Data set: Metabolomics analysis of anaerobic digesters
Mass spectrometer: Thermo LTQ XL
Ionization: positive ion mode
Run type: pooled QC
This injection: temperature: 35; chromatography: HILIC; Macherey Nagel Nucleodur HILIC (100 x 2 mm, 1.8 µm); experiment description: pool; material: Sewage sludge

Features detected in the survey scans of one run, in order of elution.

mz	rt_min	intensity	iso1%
61.047	19.63	9.4e3	-
212.086	19.66	7.9e3	-
150.094	19.67	1.6e4	-
158.987	19.67	7.8e3	-
140.001	19.69	2.9e5	-
325.072	19.69	1.1e4	-
165.109	19.70	2.4e5	-
164.103	19.70	2.5e4	-
98.975	19.70	1.5e4	-
503.376	19.70	8.2e3	-
200.026	19.73	2.0e4	-
325.072	19.73	1.5e4	-
286.121	19.75	1.5e4	-
171.148	19.76	5.6e4	-
200.019	19.76	7.9e3	-
164.106	19.78	7.4e4	-
146.094	19.78	2.2e4	-
411.321	19.78	8.7e3	-
213.934	19.78	8.6e3	-
286.107	19.79	1.5e4	-
166.106	19.82	1.5e5	-
104.992	19.82	1.7e4	-
114.091	19.82	1.2e4	-
158.983	19.82	1.1e4	-
141.005	19.82	8.2e3	-
95.060	19.82	7.5e3	-
109.076	19.84	1.1e4	-
163.132	19.84	8.1e3	-
183.047	19.88	1.4e4	-
611.353	19.88	7.8e3	-
165.109	19.90	2.4e5	-
96.921	19.90	1.3e4	-
218.996	19.90	1.2e4	-
294.929	19.90	9.3e3	-
140.001	19.93	2.3e5	-
112.895	19.93	2.3e4	-
150.094	19.93	1.3e4	-
267.171	19.93	9.5e3	-
198.950	19.93	8.2e3	-
158.983	19.93	8.0e3	-
364.091	19.94	2.0e4	-
325.072	19.94	1.3e4	-
117.113	19.94	1.1e4	-
64.015	19.97	4.2e5	-
192.141	19.97	6.4e4	-
382.028	19.97	8.4e3	-
155.154	19.99	1.1e4	-
406.202	19.99	9.2e3	-
274.237	19.99	8.1e3	-
213.934	20.02	8.9e3	-
164.106	20.03	7.9e4	-
286.119	20.03	3.3e4	-
268.096	20.03	2.9e4	-
286.107	20.03	2.3e4	-
104.992	20.03	1.3e4	-
193.143	20.03	7.6e3	-
326.066	20.05	2.1e4	-
77.071	20.05	2.0e4	-
167.110	20.05	1.4e4	-
104.106	20.05	1.0e4	-
164.119	20.06	1.7e4	-
140.001	20.08	1.8e5	-
167.963	20.08	9.4e3	-
286.107	20.09	2.1e4	-
326.068	20.09	1.6e4	-
81.987	20.11	3.1e4	-
325.072	20.11	1.4e4	-
131.162	20.11	1.0e4	-
83.060	20.11	9.2e3	-
56.049	20.11	7.8e3	-
306.263	20.12	7.8e3	-
60.057	20.14	1.2e4	-
138.938	20.15	1.1e4	-
398.001	20.15	1.0e4	-
181.028	20.17	2.4e5	-
287.116	20.17	1.2e5	12
164.107	20.17	8.3e4	-
158.985	20.17	1.0e4	-
141.005	20.17	9.5e3	-
64.015	20.18	4.3e5	2
118.086	20.18	1.7e4	-
222.005	20.18	1.5e4	-
166.116	20.18	9.1e3	-
200.019	20.18	8.8e3	-
286.120	20.20	3.1e4	-
240.999	20.20	1.2e4	-
199.180	20.20	9.7e3	-
146.094	20.21	2.4e4	-
112.896	20.24	2.3e4	-
325.072	20.24	1.8e4	-
105.042	20.24	1.6e4	-
117.113	20.24	9.0e3	-
382.028	20.24	8.4e3	-
503.376	20.26	9.0e3	-
294.929	20.26	8.2e3	-
146.093	20.29	1.5e4	-
165.109	20.30	2.8e5	6
114.091	20.30	1.8e4	-
286.120	20.30	1.7e4	-
306.263	20.30	1.2e4	-
164.095	20.30	1.1e4	-
243.287	20.30	8.0e3	-
146.099	20.32	1.3e4	-
153.090	20.32	7.8e3	-
419.278	20.35	1.6e4	-
80.993	20.35	1.1e4	-
151.096	20.35	9.3e3	-
165.109	20.36	2.6e5	-
325.072	20.39	1.5e4	-
124.086	20.39	1.1e4	-
165.109	20.41	2.7e5	-
178.125	20.41	3.4e4	-
150.094	20.41	2.0e4	-
330.336	20.41	1.0e4	-
286.109	20.42	2.6e4	-
112.895	20.42	2.2e4	-
268.103	20.42	1.6e4	-
117.113	20.42	1.4e4	-
406.201	20.42	1.3e4	-
289.113	20.42	9.7e3	-
164.095	20.42	8.1e3	-
208.990	20.42	8.0e3	-
104.107	20.44	9.8e3	-
64.015	20.45	4.0e5	-
158.986	20.45	1.0e4	-
155.154	20.47	9.0e3	-
98.975	20.48	1.4e4	-
199.180	20.50	1.0e4	-
267.171	20.50	8.2e3	-
193.143	20.50	8.2e3	-
459.350	20.50	7.9e3	-
164.140	20.51	1.5e4	-
507.327	20.51	1.4e4	-
567.328	20.51	1.0e4	-
164.079	20.52	1.7e4	-
164.107	20.54	6.7e4	-
325.072	20.54	1.8e4	-
354.941	20.54	9.4e3	-
114.892	20.54	9.4e3	-
81.987	20.55	3.3e4	-
183.047	20.55	1.3e4	-
164.117	20.58	2.4e4	-
164.119	20.58	1.8e4	-
138.938	20.58	1.0e4	-
83.060	20.58	1.0e4	-
294.929	20.58	8.4e3	-
64.015	20.60	3.9e5	-
120.966	20.60	3.5e4	-
164.140	20.60	1.4e4	-
101.071	20.61	6.6e4	-
286.108	20.61	1.5e4	-
104.992	20.61	1.3e4	-
411.321	20.61	9.9e3	-
218.996	20.66	1.2e4	-
546.398	20.67	1.1e4	-
200.026	20.67	8.4e3	-
243.287	20.67	7.5e3	-
268.103	20.69	1.2e4	-
98.975	20.69	9.4e3	-
77.071	20.69	8.9e3	-
326.067	20.70	1.5e4	-
164.106	20.72	8.5e4	-
382.028	20.72	9.2e3	-
222.005	20.73	9.7e3	-
131.162	20.73	7.5e3	-
165.109	20.75	3.1e5	-
306.263	20.75	1.2e4	-
164.140	20.77	1.4e4	-
98.975	20.77	7.5e3	-
164.093	20.79	7.8e3	-
326.066	20.82	1.4e4	-
81.987	20.84	2.7e4	-
261.130	20.86	8.7e3	-
278.955	20.87	9.4e3	-
567.328	20.87	8.4e3	-
64.015	20.89	3.8e5	-
479.276	20.89	2.2e4	-
114.091	20.89	1.9e4	-
459.350	20.89	8.3e3	-
114.091	20.90	8.3e3	-
325.069	20.90	8.2e3	-
155.154	20.90	8.0e3	-
112.895	20.92	2.3e4	-
165.109	20.93	2.9e5	-
330.336	20.93	7.5e3	-
146.093	20.95	2.4e4	-
391.284	20.96	1.2e4	-
286.120	20.98	1.7e4	-
546.399	21.01	1.2e4	-
98.975	21.02	8.1e3	-
112.895	21.04	2.0e4	-
286.107	21.04	1.8e4	-
164.124	21.04	9.4e3	-
117.113	21.05	1.6e4	-
268.102	21.07	1.5e4	-
289.112	21.07	1.1e4	-
104.107	21.08	9.2e3	-
267.171	21.08	7.5e3	-
479.280	21.10	9.9e3	-
81.044	21.10	9.7e3	-
204.141	21.11	1.8e4	-
60.044	21.13	4.1e5	2
146.093	21.13	2.0e4	-
278.955	21.13	9.9e3	-
105.042	21.14	1.4e4	-
286.122	21.14	1.0e4	-
100.112	21.14	9.0e3	-
96.921	21.16	1.0e4	-
167.963	21.16	7.9e3	-
81.987	21.17	2.9e4	-
326.067	21.19	2.1e4	-
382.028	21.19	1.0e4	-
268.097	21.20	2.4e4	-
114.091	21.20	1.6e4	-
242.087	21.20	1.5e4	-
218.996	21.20	1.0e4	-
286.120	21.22	2.2e4	-
104.992	21.22	1.2e4	-
164.140	21.23	1.6e4	-
170.128	21.25	2.1e4	-
164.079	21.25	1.7e4	-
117.113	21.25	1.4e4	-
358.367	21.25	1.1e4	-
207.159	21.25	8.8e3	-
166.116	21.25	8.7e3	-
309.098	21.25	8.2e3	-
105.042	21.26	8.3e3	-
146.093	21.28	1.7e4	-
79.990	21.28	8.9e3	-
165.109	21.29	3.2e5	5
354.941	21.29	7.7e3	-
164.140	21.32	1.6e4	-
165.109	21.35	2.7e5	-
178.125	21.35	2.7e4	-
164.106	21.38	7.2e4	-
136.940	21.40	5.3e4	-
398.001	21.40	1.1e4	-
194.117	21.40	9.0e3	-
243.287	21.40	9.0e3	-
167.110	21.41	1.1e4	-
309.098	21.41	8.1e3	-
287.116	21.43	1.3e5	-
325.073	21.43	1.5e4	-
60.057	21.43	8.3e3	-
338.967	21.43	8.3e3	-
364.091	21.46	1.9e4	-
325.069	21.46	1.0e4	-
199.180	21.47	1.1e4	-
459.350	21.47	9.9e3	-
131.162	21.47	8.1e3	-
286.107	21.49	1.9e4	-
480.279	21.49	9.0e3	-
166.114	21.50	2.0e4	-
288.117	21.50	1.2e4	-
268.102	21.50	1.2e4	-
81.044	21.50	9.9e3	-
164.092	21.50	8.2e3	-
88.075	21.52	8.4e4	-
419.276	21.53	2.2e4	-
286.121	21.53	1.6e4	-
114.892	21.53	7.7e3	-
391.284	21.55	1.0e4	-
165.109	21.56	3.1e5	-
117.113	21.56	1.5e4	-
60.057	21.56	7.7e3	-
326.068	21.58	1.4e4	-
406.202	21.58	1.0e4	-
164.171	21.59	1.9e4	-
80.993	21.59	9.2e3	-
399.999	21.61	7.8e3	-
449.216	21.61	7.6e3	-
289.113	21.62	8.9e3	-
105.042	21.62	8.5e3	-
98.975	21.62	7.5e3	-
267.171	21.64	1.1e4	-
316.985	21.64	9.5e3	-
166.116	21.65	8.0e3	-
64.015	21.67	3.3e5	-
458.349	21.67	1.7e4	-
222.163	21.67	7.8e3	-
104.107	21.68	9.5e3	-
123.091	21.70	4.3e5	-
96.921	21.70	1.3e4	-
165.965	21.70	1.1e4	-
482.405	21.70	9.7e3	-
326.065	21.71	1.2e4	-
155.154	21.71	8.0e3	-
112.895	21.73	2.4e4	-
398.001	21.73	1.6e4	-
165.115	21.74	1.6e4	-
394.353	21.74	7.9e3	-
164.106	21.76	7.3e4	-
155.087	21.76	1.0e4	-
268.103	21.77	1.7e4	-
378.321	21.77	8.5e3	-
165.109	21.79	3.1e5	-
268.097	21.79	1.9e4	-
164.130	21.79	7.6e3	-
164.103	21.82	3.3e4	-
286.108	21.82	1.3e4	-
81.987	21.83	2.8e4	-
286.122	21.83	1.5e4	-
61.047	21.83	7.5e3	-
200.025	21.88	1.1e4	-
567.328	21.88	7.9e3	-
146.093	21.89	2.0e4	-
364.091	21.89	1.7e4	-
286.106	21.89	1.6e4	-
449.217	21.89	1.4e4	-
459.350	21.89	8.7e3	-
260.044	21.89	8.4e3	-
66.148	21.89	8.1e3	-
95.024	21.89	8.0e3	-
326.067	21.91	1.3e4	-
372.347	21.91	9.3e3	-
64.015	21.92	3.3e5	-
609.176	21.92	8.4e3	-
165.107	21.94	2.2e4	-
112.896	21.94	1.7e4	-
507.328	21.94	9.7e3	-
182.031	21.95	7.7e3	-
144.981	21.97	2.3e4	-
268.103	21.97	1.2e4	-
164.093	21.97	1.0e4	-
60.044	21.98	4.2e5	-
204.141	21.98	1.5e4	-
200.023	22.01	3.3e5	-
241.049	22.01	8.0e3	-
95.060	22.01	8.0e3	-
64.015	22.04	3.0e5	-
212.087	22.04	1.2e4	-
224.128	22.04	9.3e3	-
183.047	22.04	8.8e3	-
222.005	22.04	7.5e3	-
123.091	22.06	4.1e5	-
146.093	22.06	2.0e4	-
325.072	22.06	1.7e4	-
286.107	22.06	1.6e4	-
114.892	22.06	7.8e3	-
289.112	22.07	1.2e4	-
206.992	22.07	7.9e3	-
164.079	22.10	1.8e4	-
81.044	22.12	9.7e3	-
164.106	22.13	9.1e4	-
60.044	22.15	4.3e5	-
139.990	22.15	7.8e3	-
64.015	22.16	2.9e5	-
288.117	22.16	1.4e4	-
302.305	22.16	1.3e4	-
330.336	22.16	1.3e4	-
114.091	22.18	1.4e4	-
164.126	22.18	9.6e3	-
503.377	22.18	7.8e3	-
164.094	22.18	7.8e3	-
120.966	22.21	2.6e4	-
164.079	22.21	1.7e4	-
325.072	22.21	1.5e4	-
289.113	22.21	8.1e3	-
286.107	22.25	1.5e4	-
328.320	22.27	8.8e3	-
66.148	22.27	7.9e3	-
326.067	22.28	1.3e4	-
165.965	22.30	8.3e3	-
267.171	22.30	7.7e3	-
60.044	22.31	4.0e5	-
112.896	22.31	1.3e4	-
182.031	22.33	8.4e3	-
286.107	22.34	2.0e4	-
166.114	22.34	1.8e4	-
503.376	22.34	8.4e3	-
118.086	22.37	6.8e4	-
192.141	22.37	4.2e4	-
286.120	22.37	1.7e4	-
165.107	22.37	1.7e4	-
166.116	22.37	9.2e3	-
609.175	22.39	1.2e4	-
166.106	22.40	2.2e5	-
101.071	22.40	8.9e4	-
164.099	22.40	2.1e4	-
158.012	22.40	1.6e4	-
123.091	22.42	4.0e5	4
146.093	22.42	1.5e4	-
212.086	22.42	1.2e4	-
64.015	22.43	2.9e5	-
114.892	22.43	1.1e4	-
306.263	22.43	1.0e4	-
109.076	22.43	1.0e4	-
325.072	22.45	1.3e4	-
120.966	22.46	1.7e4	-
204.141	22.46	1.3e4	-
60.057	22.46	1.0e4	-
267.172	22.48	1.0e4	-
399.999	22.48	7.5e3	-
64.015	22.49	3.1e5	-
96.921	22.49	1.0e4	-
199.180	22.49	8.6e3	-
206.992	22.49	8.0e3	-
105.042	22.51	1.3e4	-
281.188	22.51	8.6e3	-
104.992	22.52	8.4e3	-
